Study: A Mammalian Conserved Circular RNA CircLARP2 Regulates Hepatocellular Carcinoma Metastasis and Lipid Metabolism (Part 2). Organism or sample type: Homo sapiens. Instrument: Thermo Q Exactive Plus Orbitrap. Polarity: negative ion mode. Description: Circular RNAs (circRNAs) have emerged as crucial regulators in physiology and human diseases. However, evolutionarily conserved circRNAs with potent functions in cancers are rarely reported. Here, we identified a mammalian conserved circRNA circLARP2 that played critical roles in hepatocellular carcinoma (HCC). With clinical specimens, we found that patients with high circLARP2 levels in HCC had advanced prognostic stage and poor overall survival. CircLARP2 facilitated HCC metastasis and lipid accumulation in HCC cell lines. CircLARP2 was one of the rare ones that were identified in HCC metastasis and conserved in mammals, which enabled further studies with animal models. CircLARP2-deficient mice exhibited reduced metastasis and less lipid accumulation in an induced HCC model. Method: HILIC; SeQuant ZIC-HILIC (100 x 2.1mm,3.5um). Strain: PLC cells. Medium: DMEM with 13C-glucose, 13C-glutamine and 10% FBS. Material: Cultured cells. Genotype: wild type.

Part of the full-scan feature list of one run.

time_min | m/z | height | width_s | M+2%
11.68 | 669.267 | 2.4e5 | 11 | -
11.70 | 533.292 | 6.9e5 | 12 | -
11.70 | 601.279 | 2.8e5 | 15 | -
11.70 | 129.976 | 9.9e5 | 9 | -
11.70 | 116.921 | 8.8e5 | 3 | -
11.70 | 132.868 | 6.9e5 | 24 | -
11.76 | 737.254 | 1.6e5 | 10 | -
11.78 | 116.921 | 9.1e5 | 3 | -
11.80 | 710.689 | 3.3e5 | 3 | 99
11.80 | 700.656 | 2.9e5 | 2 | -
11.80 | 708.683 | 2.9e5 | 3 | -
11.80 | 714.703 | 2.3e5 | 3 | -
11.80 | 698.650 | 2.1e5 | 4 | -
11.80 | 702.664 | 1.9e5 | 3 | 102
11.81 | 694.636 | 5.0e5 | 2 | 64
11.81 | 707.680 | 1.7e5 | 3 | -
11.81 | 706.676 | 2.1e5 | 3 | -
11.81 | 780.582 | 2.0e5 | 3 | 62
11.82 | 132.868 | 5.9e5 | 6 | -
11.85 | 102.932 | 8.9e5 | 2 | -
11.88 | 102.932 | 1.1e6 | 1 | -
11.88 | 809.851 | 1.9e5 | 10 | -
11.89 | 889.825 | 1.7e5 | 2 | -
11.91 | 148.061 | 4.7e5 | 20 | -
11.91 | 129.976 | 1.1e6 | 20 | -
11.91 | 197.963 | 3.8e5 | 52 | -
11.91 | 181.976 | 3.0e5 | 53 | -
11.96 | 131.944 | 7.6e5 | 12 | -
11.96 | 121.029 | 4.1e5 | 70 | -
11.96 | 986.794 | 2.6e5 | 7 | -
11.97 | 308.916 | 8.8e5 | 12 | -
11.97 | 928.835 | 7.8e5 | 16 | -
11.97 | 782.831 | 7.1e5 | 12 | -
11.97 | 580.866 | 5.8e5 | 8 | -
11.97 | 401.925 | 5.4e5 | 69 | -
11.97 | 537.901 | 4.9e5 | 50 | -
11.97 | 648.854 | 4.7e5 | 50 | -
11.97 | 605.888 | 4.6e5 | 42 | -
11.97 | 918.806 | 3.6e5 | 7 | -
11.97 | 606.856 | 3.3e5 | 13 | -
11.97 | 674.844 | 2.3e5 | 11 | -
11.97 | 579.872 | 2.0e5 | 11 | -
11.97 | 894.841 | 1.7e5 | 3 | -
11.98 | 265.950 | 5.9e5 | 72 | -
11.98 | 511.884 | 1.7e5 | 10 | -
11.98 | 102.932 | 1.1e6 | 16 | -
11.98 | 249.964 | 1.1e6 | 77 | -
11.98 | 116.921 | 1.1e6 | 10 | -
11.98 | 590.902 | 3.5e5 | 54 | -
12.03 | 132.942 | 2.2e5 | 28 | -
12.04 | 296.890 | 3.3e5 | 61 | -
12.09 | 116.921 | 9.1e5 | 2 | -
12.14 | 161.045 | 1.9e5 | 29 | -
12.15 | 113.989 | 5.5e5 | 92 | -
12.15 | 398.987 | 1.8e5 | 15 | -
12.18 | 129.976 | 1.1e6 | 10 | -
12.18 | 250.964 | 3.9e5 | 77 | -
12.18 | 114.990 | 2.5e5 | 89 | -
12.21 | 784.829 | 2.7e5 | 34 | -
12.21 | 302.969 | 1.9e5 | 7 | -
12.22 | 333.938 | 7.9e5 | 72 | -
12.22 | 787.846 | 2.2e5 | 20 | -
12.22 | 172.941 | 2.1e5 | 29 | -
12.23 | 228.903 | 1.8e5 | 15 | -
12.24 | 131.944 | 7.1e5 | 31 | -
12.24 | 104.954 | 5.0e5 | 27 | -
12.24 | 758.867 | 2.3e5 | 27 | -
12.24 | 568.840 | 2.6e5 | 37 | -
12.24 | 636.828 | 2.3e5 | 30 | -
12.26 | 317.951 | 1.1e6 | 72 | -
12.26 | 116.921 | 9.4e5 | 6 | -
12.26 | 424.928 | 6.5e5 | 39 | -
12.26 | 170.944 | 5.8e5 | 75 | -
12.26 | 657.889 | 5.7e5 | 51 | -
12.26 | 376.903 | 5.5e5 | 39 | -
12.26 | 560.903 | 5.3e5 | 39 | -
12.26 | 469.913 | 5.1e5 | 36 | -
12.26 | 996.823 | 4.7e5 | 31 | -
12.26 | 628.890 | 3.2e5 | 38 | -
12.26 | 793.864 | 3.2e5 | 34 | -
12.26 | 673.876 | 3.1e5 | 15 | -
12.26 | 331.000 | 2.3e5 | 30 | -
12.26 | 696.878 | 1.9e5 | 34 | -
12.26 | 364.877 | 1.6e5 | 37 | -
12.26 | 454.927 | 3.8e5 | 51 | -
12.26 | 263.012 | 3.1e5 | 38 | -
12.26 | 783.833 | 1.9e5 | 3 | -
12.26 | 753.852 | 1.8e5 | 6 | -
12.27 | 714.844 | 1.1e6 | 51 | -
12.27 | 850.819 | 6.1e5 | 33 | -
12.27 | 716.841 | 3.9e5 | 51 | -
12.27 | 726.878 | 2.4e5 | 2 | -
12.27 | 852.817 | 2.2e5 | 28 | -
12.27 | 502.850 | 2.0e5 | 13 | -
12.27 | 432.865 | 1.8e5 | 23 | -
12.29 | 318.952 | 4.4e5 | 53 | -
12.29 | 704.815 | 1.8e5 | 32 | -
12.30 | 826.855 | 2.7e5 | 20 | -
12.32 | 861.851 | 2.8e5 | 12 | -
12.32 | 741.864 | 2.7e5 | 28 | -
12.32 | 764.866 | 1.7e5 | 5 | -
12.33 | 116.921 | 9.6e5 | 4 | -
12.33 | 132.868 | 7.3e5 | 4 | -
12.33 | 522.914 | 3.7e5 | 65 | -
12.33 | 370.956 | 2.1e5 | 7 | -
12.33 | 889.828 | 1.7e5 | 4 | -
12.37 | 444.891 | 5.6e5 | 73 | -
12.37 | 129.976 | 1.1e6 | 20 | -
12.37 | 453.926 | 9.7e5 | 52 | -
12.37 | 240.929 | 7.8e5 | 74 | -
12.37 | 492.915 | 6.3e5 | 39 | -
12.37 | 356.940 | 5.3e5 | 39 | -
12.37 | 220.965 | 3.3e5 | 39 | -
12.37 | 110.976 | 2.6e5 | 39 | -
12.40 | 116.921 | 7.7e5 | 3 | -
12.42 | 658.890 | 2.3e5 | 25 | -
12.43 | 521.914 | 9.1e5 | 72 | -
12.43 | 512.878 | 5.9e5 | 51 | -
12.43 | 288.953 | 5.8e5 | 41 | -
12.43 | 500.853 | 2.4e5 | 61 | -
12.43 | 298.887 | 2.1e5 | 13 | -
12.44 | 438.943 | 2.0e5 | 11 | -
12.44 | 821.840 | 2.0e5 | 6 | -
12.45 | 132.868 | 6.2e5 | 4 | -
12.45 | 894.843 | 1.9e5 | 5 | -
12.48 | 102.957 | 1.1e6 | 16 | -
12.48 | 104.954 | 3.9e5 | 16 | -
12.49 | 855.834 | 1.8e5 | 1 | -
12.50 | 102.932 | 9.3e5 | 3 | -
12.53 | 102.932 | 8.0e5 | 2 | -
12.53 | 116.921 | 7.6e5 | 1 | -
12.55 | 234.981 | 2.5e5 | 11 | -
12.55 | 113.981 | 1.7e5 | 37 | -
12.58 | 116.921 | 9.1e5 | 3 | -
12.58 | 118.030 | 4.3e5 | 38 | -
12.59 | 132.868 | 5.3e5 | 1 | -
12.62 | 132.868 | 6.6e5 | 2 | -
12.62 | 102.932 | 9.6e5 | 4 | -
12.62 | 136.863 | 2.5e5 | 11 | -
12.69 | 118.030 | 3.9e5 | 10 | -
12.72 | 751.523 | 1.8e5 | 7 | -
12.73 | 131.944 | 5.5e5 | 43 | -
12.73 | 745.503 | 2.5e5 | 8 | -
12.79 | 771.518 | 2.0e5 | 9 | -
12.85 | 953.529 | 1.9e5 | 19 | -
12.85 | 117.919 | 3.0e5 | 7 | -
12.88 | 894.571 | 3.4e5 | 16 | -
12.89 | 885.541 | 1.1e6 | 16 | -
12.89 | 898.585 | 6.0e5 | 17 | -
12.89 | 895.575 | 3.9e5 | 15 | -
12.89 | 902.599 | 3.2e5 | 16 | -
12.89 | 901.595 | 3.0e5 | 12 | -
12.91 | 954.532 | 7.1e5 | 16 | 38
12.91 | 871.566 | 6.2e5 | 19 | -
12.91 | 900.592 | 5.6e5 | 19 | -
12.91 | 896.578 | 5.3e5 | 16 | -
12.91 | 118.030 | 3.8e5 | 7 | -
12.91 | 893.568 | 2.7e5 | 15 | -
12.91 | 872.569 | 9.4e5 | 19 | -
12.91 | 132.868 | 7.0e5 | 27 | -
12.91 | 148.061 | 5.6e5 | 32 | -
12.91 | 134.865 | 4.4e5 | 46 | -
12.91 | 951.522 | 4.0e5 | 18 | -
12.91 | 892.564 | 2.4e5 | 13 | -
12.93 | 867.552 | 4.0e5 | 19 | -
12.95 | 858.522 | 7.5e5 | 19 | -
12.95 | 868.556 | 6.2e5 | 21 | -
12.95 | 928.517 | 2.8e5 | 19 | -
12.95 | 118.030 | 3.4e5 | 3 | -
12.96 | 870.562 | 9.7e5 | 19 | -
12.97 | 118.030 | 3.9e5 | 3 | -
12.97 | 121.029 | 3.5e5 | 2 | -
12.98 | 925.507 | 2.0e5 | 20 | -
12.98 | 120.066 | 1.8e5 | 68 | -
12.99 | 876.583 | 2.4e5 | 18 | -
13.03 | 874.576 | 6.5e5 | 19 | -
13.03 | 869.559 | 5.9e5 | 21 | -
13.03 | 121.029 | 3.8e5 | 3 | -
13.03 | 866.549 | 3.6e5 | 19 | -
13.03 | 865.545 | 2.5e5 | 12 | -
13.04 | 148.061 | 5.8e5 | 23 | -
13.07 | 118.030 | 3.7e5 | 4 | -
13.13 | 118.030 | 4.2e5 | 13 | -
13.13 | 121.029 | 3.5e5 | 14 | -
13.16 | 424.928 | 1.7e5 | 20 | -
13.19 | 132.868 | 6.0e5 | 19 | -
13.20 | 104.954 | 1.8e5 | 32 | -
13.30 | 848.571 | 1.9e5 | 18 | -
13.35 | 779.554 | 6.2e5 | 13 | 54
13.35 | 836.537 | 4.0e5 | 15 | 39
13.35 | 774.536 | 3.8e5 | 15 | -
13.35 | 775.540 | 3.8e5 | 11 | -
13.35 | 839.556 | 2.6e5 | 9 | 32
13.35 | 777.547 | 2.4e5 | 11 | -
13.35 | 778.550 | 2.4e5 | 10 | -
13.35 | 785.574 | 2.0e5 | 6 | 107
13.35 | 229.020 | 1.9e5 | 29 | -
13.35 | 783.567 | 1.8e5 | 13 | -
13.35 | 745.503 | 1.7e5 | 9 | -
13.35 | 844.557 | 1.7e5 | 12 | -
13.36 | 789.588 | 2.2e5 | 13 | 84
13.37 | 833.520 | 2.6e5 | 10 | -
13.37 | 813.542 | 2.4e5 | 14 | -
13.37 | 793.601 | 1.9e5 | 7 | -
13.41 | 773.533 | 7.1e5 | 16 | -
13.41 | 810.530 | 5.2e5 | 9 | -
13.41 | 776.544 | 4.8e5 | 16 | -
13.41 | 818.534 | 2.0e5 | 10 | -
13.41 | 846.563 | 1.9e5 | 16 | -
13.45 | 871.534 | 3.9e5 | 7 | -
13.46 | 874.544 | 3.9e5 | 12 | 43
13.46 | 884.579 | 1.8e5 | 7 | -
13.50 | 283.264 | 6.7e5 | 59 | -
13.50 | 862.546 | 6.1e5 | 20 | -
13.50 | 158.986 | 2.7e5 | 35 | -
13.50 | 159.030 | 2.2e5 | 18 | -
13.50 | 836.536 | 1.7e5 | 5 | -
13.51 | 859.535 | 5.8e5 | 12 | -
13.51 | 914.578 | 2.4e5 | 9 | -
13.51 | 191.883 | 1.9e5 | 18 | -
13.51 | 850.543 | 1.8e5 | 4 | 38
13.51 | 916.584 | 2.3e5 | 11 | -
13.53 | 911.565 | 2.3e5 | 11 | -
13.53 | 248.973 | 1.8e5 | 9 | -
13.53 | 391.288 | 5.1e5 | 30 | -
13.53 | 789.541 | 2.4e5 | 6 | -
13.54 | 123.902 | 3.2e5 | 68 | -
13.54 | 192.882 | 1.7e5 | 18 | -
13.56 | 820.550 | 9.2e5 | 5 | 22
13.56 | 823.560 | 4.1e5 | 4 | 34
13.56 | 786.530 | 3.7e5 | 6 | -
13.56 | 117.919 | 3.2e5 | 17 | -
13.56 | 812.545 | 2.7e5 | 6 | -
13.56 | 760.514 | 2.6e5 | 6 | -
13.56 | 815.556 | 1.7e5 | 4 | -
13.56 | 293.179 | 1.9e5 | 11 | -
13.57 | 797.544 | 5.8e5 | 6 | 23
13.57 | 110.976 | 3.8e5 | 18 | -
13.57 | 311.169 | 1.7e5 | 13 | -
13.58 | 164.895 | 9.7e5 | 18 | -
13.58 | 161.894 | 9.7e5 | 18 | -
13.58 | 158.893 | 9.2e5 | 17 | -
13.58 | 239.096 | 7.8e5 | 12 | -
13.58 | 265.148 | 7.2e5 | 12 | -
13.58 | 131.944 | 7.0e5 | 16 | -
13.58 | 175.909 | 6.4e5 | 14 | -
13.58 | 148.061 | 6.3e5 | 17 | -
13.58 | 159.975 | 6.1e5 | 12 | -
13.58 | 183.049 | 3.7e5 | 13 | -
13.58 | 309.174 | 2.7e5 | 12 | -
13.58 | 156.981 | 2.6e5 | 15 | -
13.58 | 807.578 | 2.6e5 | 6 | 94
13.58 | 198.941 | 2.4e5 | 12 | -
13.58 | 208.899 | 2.2e5 | 17 | -
13.58 | 132.942 | 2.2e5 | 8 | -
13.58 | 805.571 | 1.7e5 | 5 | -
13.58 | 102.938 | 3.1e5 | 16 | -
13.58 | 203.941 | 1.8e5 | 9 | -
13.60 | 194.883 | 2.6e5 | 19 | -
13.60 | 213.044 | 2.4e5 | 13 | -
13.60 | 160.974 | 2.0e5 | 8 | -
13.60 | 206.942 | 1.9e5 | 11 | -
13.60 | 198.052 | 1.8e5 | 9 | -
13.60 | 139.007 | 2.8e5 | 12 | -
13.61 | 173.909 | 1.0e6 | 18 | -
13.61 | 170.910 | 1.0e6 | 18 | -
13.61 | 182.057 | 6.4e5 | 14 | -
13.61 | 172.908 | 5.8e5 | 18 | -
13.61 | 113.926 | 2.2e5 | 12 | -
13.62 | 201.941 | 3.2e5 | 12 | -
13.62 | 325.184 | 2.0e5 | 10 | -
13.62 | 850.584 | 1.7e5 | 7 | -
13.62 | 174.908 | 1.1e6 | 16 | -
13.62 | 906.621 | 9.4e5 | 11 | -
13.62 | 179.038 | 7.8e5 | 12 | -
13.62 | 968.588 | 7.6e5 | 10 | 92
13.62 | 967.585 | 7.0e5 | 10 | -
13.62 | 966.581 | 6.5e5 | 9 | -
13.62 | 178.911 | 6.0e5 | 18 | -
13.62 | 255.233 | 5.6e5 | 56 | -
13.62 | 249.041 | 4.3e5 | 11 | -
13.62 | 204.940 | 3.9e5 | 12 | -
13.62 | 117.928 | 3.4e5 | 13 | -
13.62 | 202.939 | 2.6e5 | 13 | -
13.62 | 211.028 | 1.9e5 | 8 | -
13.62 | 206.898 | 1.7e5 | 9 | -
13.63 | 972.602 | 4.0e5 | 10 | -
13.63 | 876.598 | 3.6e5 | 15 | -
13.64 | 129.976 | 6.0e5 | 11 | -
13.64 | 905.617 | 1.2e6 | 10 | -
13.64 | 864.560 | 1.0e6 | 10 | 55
13.64 | 965.578 | 6.9e5 | 9 | -
13.64 | 958.554 | 6.9e5 | 10 | 36
13.64 | 113.989 | 6.2e5 | 10 | -
13.64 | 602.931 | 5.7e5 | 7 | -
13.64 | 963.571 | 4.6e5 | 9 | -
13.64 | 798.945 | 4.1e5 | 6 | -
13.64 | 863.554 | 4.1e5 | 19 | -
13.64 | 971.598 | 3.7e5 | 9 | -
13.64 | 878.606 | 3.6e5 | 12 | -
13.64 | 866.932 | 3.3e5 | 8 | -
13.64 | 875.596 | 3.2e5 | 6 | -
13.64 | 961.564 | 2.9e5 | 8 | -
13.64 | 907.624 | 2.8e5 | 11 | -
13.64 | 934.921 | 2.7e5 | 6 | -
13.64 | 747.518 | 2.6e5 | 7 | -
13.64 | 141.019 | 2.5e5 | 16 | -
13.64 | 877.604 | 2.5e5 | 7 | -
13.64 | 730.958 | 2.5e5 | 6 | -
13.64 | 838.560 | 2.5e5 | 8 | -
13.64 | 763.572 | 2.2e5 | 6 | -
13.64 | 753.538 | 2.1e5 | 7 | -
13.64 | 761.565 | 1.9e5 | 4 | -
13.64 | 760.562 | 1.9e5 | 5 | -
13.65 | 861.548 | 4.9e5 | 14 | -
13.65 | 806.894 | 2.4e5 | 6 | -
13.65 | 178.051 | 1.7e5 | 14 | -
13.66 | 333.938 | 2.8e5 | 10 | -
13.67 | 957.551 | 6.9e5 | 9 | -
13.68 | 521.913 | 5.2e5 | 7 | -
13.68 | 750.528 | 3.1e5 | 4 | -
13.68 | 265.950 | 2.8e5 | 8 | -
13.68 | 880.614 | 2.3e5 | 7 | -
13.68 | 765.578 | 1.9e5 | 7 | -
13.68 | 724.873 | 1.0e6 | 6 | -
13.68 | 534.943 | 4.3e5 | 6 | -
13.68 | 738.906 | 4.0e5 | 6 | -
13.68 | 398.968 | 3.2e5 | 5 | -
13.68 | 466.956 | 3.1e5 | 6 | -
13.68 | 874.881 | 1.9e5 | 6 | -
13.68 | 764.575 | 1.8e5 | 7 | -
13.68 | 401.925 | 1.7e5 | 8 | -
13.68 | 578.869 | 3.7e5 | 7 | -
13.68 | 126.031 | 2.4e5 | 6 | -
13.68 | 104.954 | 2.1e5 | 10 | -
13.69 | 792.860 | 5.6e5 | 7 | -
13.69 | 670.918 | 4.8e5 | 7 | -
13.69 | 860.848 | 3.1e5 | 6 | -
13.69 | 281.248 | 2.8e5 | 12 | -
13.69 | 762.568 | 2.5e5 | 7 | -
13.69 | 334.906 | 2.0e5 | 7 | -
13.69 | 362.948 | 1.9e5 | 3 | -
13.69 | 160.911 | 1.8e5 | 5 | -
13.69 | 330.885 | 1.7e5 | 7 | -
13.69 | 376.903 | 1.7e5 | 8 | -
13.69 | 932.548 | 1.7e5 | 6 | -
13.69 | 835.534 | 1.7e5 | 7 | -
13.70 | 536.884 | 9.7e5 | 4 | -
13.70 | 249.964 | 8.3e5 | 7 | -
13.70 | 672.859 | 6.0e5 | 4 | -
13.70 | 442.894 | 4.8e5 | 7 | -
13.70 | 510.881 | 4.4e5 | 6 | -
13.70 | 740.847 | 3.6e5 | 4 | -
13.70 | 646.856 | 2.7e5 | 6 | -
13.70 | 808.835 | 2.6e5 | 4 | -
13.70 | 714.842 | 1.7e5 | 8 | -
13.70 | 468.896 | 1.0e6 | 4 | -
13.70 | 604.872 | 9.2e5 | 5 | 9
13.70 | 400.909 | 6.6e5 | 5 | -
13.70 | 264.934 | 4.0e5 | 4 | -
13.70 | 250.964 | 3.2e5 | 7 | -
13.70 | 308.916 | 3.0e5 | 8 | -
13.70 | 203.973 | 1.7e5 | 3 | -
13.71 | 109.052 | 9.2e5 | 3 | -
13.71 | 173.962 | 1.1e6 | 3 | -
13.71 | 245.984 | 1.0e6 | 3 | -
13.71 | 102.957 | 5.1e5 | 10 | -
13.71 | 201.994 | 4.1e5 | 3 | -
13.71 | 171.947 | 4.0e5 | 3 | -
13.71 | 170.944 | 2.0e5 | 6 | -
13.71 | 306.919 | 9.1e5 | 8 | -
13.71 | 238.932 | 8.6e5 | 8 | -
13.71 | 332.922 | 6.9e5 | 5 | -
13.71 | 374.906 | 5.1e5 | 7 | -
13.71 | 240.929 | 2.7e5 | 7 | -
13.71 | 339.948 | 2.6e5 | 3 | -
13.73 | 231.931 | 4.1e5 | 5 | -
13.73 | 180.923 | 3.0e5 | 3 | -
13.73 | 176.843 | 1.7e5 | 4 | -
13.74 | 498.916 | 4.5e5 | 2 | -
13.74 | 566.903 | 3.8e5 | 2 | -
13.74 | 668.841 | 3.2e5 | 2 | -
13.74 | 190.888 | 3.1e5 | 8 | -
13.74 | 634.890 | 2.5e5 | 2 | -
13.74 | 602.848 | 2.2e5 | 2 | -
13.74 | 182.921 | 2.1e5 | 4 | -
13.74 | 736.829 | 1.9e5 | 2 | -
13.74 | 430.928 | 8.1e5 | 2 | 15
13.74 | 600.854 | 5.8e5 | 2 | -
13.75 | 532.866 | 7.8e5 | 2 | -
13.75 | 646.847 | 3.1e5 | 1 | -
13.75 | 386.862 | 3.1e5 | 2 | -
13.75 | 412.865 | 3.0e5 | 2 | -
13.75 | 534.861 | 2.7e5 | 2 | -
13.75 | 400.883 | 2.4e5 | 2 | -
13.75 | 216.937 | 2.2e5 | 2 | -
13.75 | 320.871 | 2.1e5 | 2 | -
13.75 | 388.858 | 2.1e5 | 2 | -
13.75 | 544.909 | 2.0e5 | 1 | -
13.75 | 648.843 | 2.0e5 | 1 | -
